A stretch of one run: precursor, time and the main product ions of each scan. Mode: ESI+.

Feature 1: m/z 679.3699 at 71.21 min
* mz=662.578; ab=0.421
* mz=661.667; ab=1.000
* mz=660.647; ab=0.393
* mz=623.577; ab=0.120
* mz=621.578; ab=0.118
* mz=619.690; ab=0.090
* mz=618.642; ab=0.111
* mz=609.526; ab=0.095
* mz=607.692; ab=0.174
* mz=591.612; ab=0.155
* mz=579.619; ab=0.093
* mz=561.427; ab=0.071
* mz=535.878; ab=0.073
* mz=439.399; ab=0.058
* mz=425.382; ab=0.070
* mz=325.332; ab=0.058
* mz=300.336; ab=0.070
* mz=273.139; ab=0.068

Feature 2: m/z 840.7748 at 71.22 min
* mz=781.522; ab=0.051
* mz=775.550; ab=0.823
* mz=774.547; ab=0.047
* mz=763.513; ab=0.289
* mz=551.299; ab=0.032
* mz=550.297; ab=0.030
* mz=523.264; ab=0.142
* mz=522.268; ab=0.052
* mz=521.260; ab=0.019
* mz=451.454; ab=0.047
* mz=423.424; ab=0.025
* mz=301.022; ab=0.025
* mz=185.078; ab=0.041
* mz=184.075; ab=1.000
* mz=157.122; ab=0.017
* mz=143.107; ab=0.032
* mz=125.001; ab=0.030
* mz=115.076; ab=0.017

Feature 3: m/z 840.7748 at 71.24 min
* mz=823.796; ab=0.221
* mz=822.960; ab=0.122
* mz=805.758; ab=0.093
* mz=794.708; ab=0.062
* mz=793.583; ab=1.000
* mz=792.629; ab=0.091
* mz=777.882; ab=0.056
* mz=775.628; ab=0.045
* mz=763.543; ab=0.451
* mz=762.512; ab=0.069
* mz=677.791; ab=0.040
* mz=655.614; ab=0.058
* mz=479.478; ab=0.061
* mz=455.328; ab=0.044
* mz=451.465; ab=0.073
* mz=427.324; ab=0.056
* mz=423.419; ab=0.041
* mz=184.079; ab=0.064

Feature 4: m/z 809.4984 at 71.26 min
* mz=792.683; ab=0.311
* mz=791.719; ab=0.310
* mz=790.846; ab=0.130
* mz=750.673; ab=0.219
* mz=749.614; ab=0.110
* mz=563.613; ab=0.069
* mz=550.656; ab=0.132
* mz=538.622; ab=0.192
* mz=537.582; ab=0.175
* mz=536.525; ab=0.094
* mz=535.586; ab=0.070
* mz=479.563; ab=0.059
* mz=435.449; ab=1.000
* mz=423.485; ab=0.065
* mz=417.386; ab=0.468
* mz=339.864; ab=0.176
* mz=195.016; ab=0.073
* mz=184.073; ab=0.159

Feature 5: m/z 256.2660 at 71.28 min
* mz=241.136; ab=0.073
* mz=239.149; ab=0.312
* mz=238.175; ab=1.000
* mz=228.259; ab=0.460
* mz=224.172; ab=0.132
* mz=221.189; ab=0.131
* mz=214.066; ab=0.091
* mz=210.200; ab=0.156
* mz=206.209; ab=0.065
* mz=202.151; ab=0.271
* mz=200.155; ab=0.081
* mz=199.170; ab=0.146
* mz=196.188; ab=0.329
* mz=194.003; ab=0.073
* mz=180.112; ab=0.112
* mz=161.092; ab=0.157
* mz=128.113; ab=0.066
* mz=102.131; ab=0.175

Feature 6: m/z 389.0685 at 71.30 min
* mz=370.332; ab=0.406
* mz=336.942; ab=0.463
* mz=329.669; ab=0.427
* mz=135.119; ab=0.500
* mz=109.102; ab=0.991
* mz=102.035; ab=0.353
* mz=97.941; ab=0.397
* mz=95.086; ab=1.000

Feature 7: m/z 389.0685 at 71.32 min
* mz=382.709; ab=0.072
* mz=372.220; ab=0.473
* mz=371.206; ab=1.000
* mz=370.411; ab=0.104
* mz=360.191; ab=0.055
* mz=346.221; ab=0.053
* mz=331.993; ab=0.072
* mz=329.271; ab=0.040
* mz=328.230; ab=0.035
* mz=318.700; ab=0.048
* mz=293.200; ab=0.071
* mz=279.271; ab=0.062
* mz=246.959; ab=0.053
* mz=235.144; ab=0.050
* mz=219.119; ab=0.048
* mz=207.115; ab=0.039
* mz=137.078; ab=0.039
* mz=111.095; ab=0.036

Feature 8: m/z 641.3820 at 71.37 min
* mz=624.648; ab=0.362
* mz=623.806; ab=0.484
* mz=622.688; ab=0.195
* mz=595.849; ab=0.063
* mz=585.360; ab=0.119
* mz=583.746; ab=0.066
* mz=580.925; ab=0.049
* mz=577.407; ab=0.054
* mz=501.593; ab=0.051
* mz=479.559; ab=0.061
* mz=459.461; ab=0.049
* mz=407.292; ab=0.044
* mz=405.240; ab=0.049
* mz=389.325; ab=0.687
* mz=311.332; ab=0.050
* mz=255.298; ab=0.076
* mz=195.900; ab=0.044
* mz=194.988; ab=1.000

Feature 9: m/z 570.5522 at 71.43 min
* mz=570.557; ab=1.000
* mz=553.449; ab=0.487
* mz=552.504; ab=0.319
* mz=535.541; ab=0.069
* mz=521.676; ab=0.045
* mz=514.399; ab=0.051
* mz=510.390; ab=0.066
* mz=507.496; ab=0.037
* mz=499.518; ab=0.032
* mz=493.558; ab=0.371
* mz=451.423; ab=0.032
* mz=443.217; ab=0.033
* mz=431.179; ab=0.085
* mz=430.148; ab=0.079
* mz=317.067; ab=0.031
* mz=311.201; ab=0.031
* mz=289.979; ab=0.032
* mz=129.101; ab=0.042

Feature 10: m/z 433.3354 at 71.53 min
* mz=416.246; ab=0.214
* mz=415.483; ab=0.457
* mz=377.147; ab=0.181
* mz=361.254; ab=0.056
* mz=349.338; ab=0.059
* mz=322.946; ab=0.283
* mz=320.990; ab=0.424
* mz=307.218; ab=0.238
* mz=295.333; ab=0.044
* mz=293.199; ab=0.313
* mz=289.193; ab=0.683
* mz=279.264; ab=0.055
* mz=275.082; ab=1.000
* mz=210.936; ab=0.071
* mz=181.184; ab=0.066
* mz=149.005; ab=0.296
* mz=141.115; ab=0.695
* mz=127.069; ab=0.570

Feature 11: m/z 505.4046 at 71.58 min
* mz=505.401; ab=1.000
* mz=497.381; ab=0.161
* mz=491.888; ab=0.042
* mz=489.298; ab=0.072
* mz=488.339; ab=0.651
* mz=487.504; ab=0.726
* mz=478.352; ab=0.058
* mz=470.035; ab=0.049
* mz=450.008; ab=0.034
* mz=433.520; ab=0.099
* mz=417.316; ab=0.041
* mz=411.116; ab=0.037
* mz=407.372; ab=0.039
* mz=389.474; ab=0.093
* mz=253.102; ab=0.048
* mz=235.161; ab=0.038
* mz=234.290; ab=0.030
* mz=209.218; ab=0.046

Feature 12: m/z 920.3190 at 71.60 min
* mz=903.570; ab=0.114
* mz=902.910; ab=0.025
* mz=901.961; ab=0.077
* mz=860.834; ab=0.020
* mz=756.259; ab=0.023
* mz=668.520; ab=0.022
* mz=653.686; ab=0.023
* mz=591.275; ab=0.022
* mz=517.155; ab=0.031
* mz=443.245; ab=0.063
* mz=369.077; ab=1.000
* mz=295.060; ab=0.591
* mz=280.940; ab=0.291
* mz=248.922; ab=0.026
* mz=225.085; ab=0.055
* mz=220.987; ab=0.584
* mz=206.957; ab=0.230
* mz=190.906; ab=0.020

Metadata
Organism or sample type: Mus musculus
Mass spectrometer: LTQ Orbitrap Velos
Preparation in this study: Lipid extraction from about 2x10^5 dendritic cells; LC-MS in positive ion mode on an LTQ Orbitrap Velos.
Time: 12 h
Treatment: mock inoculum
Method: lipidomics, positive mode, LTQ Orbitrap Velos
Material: dendritic cells
Study: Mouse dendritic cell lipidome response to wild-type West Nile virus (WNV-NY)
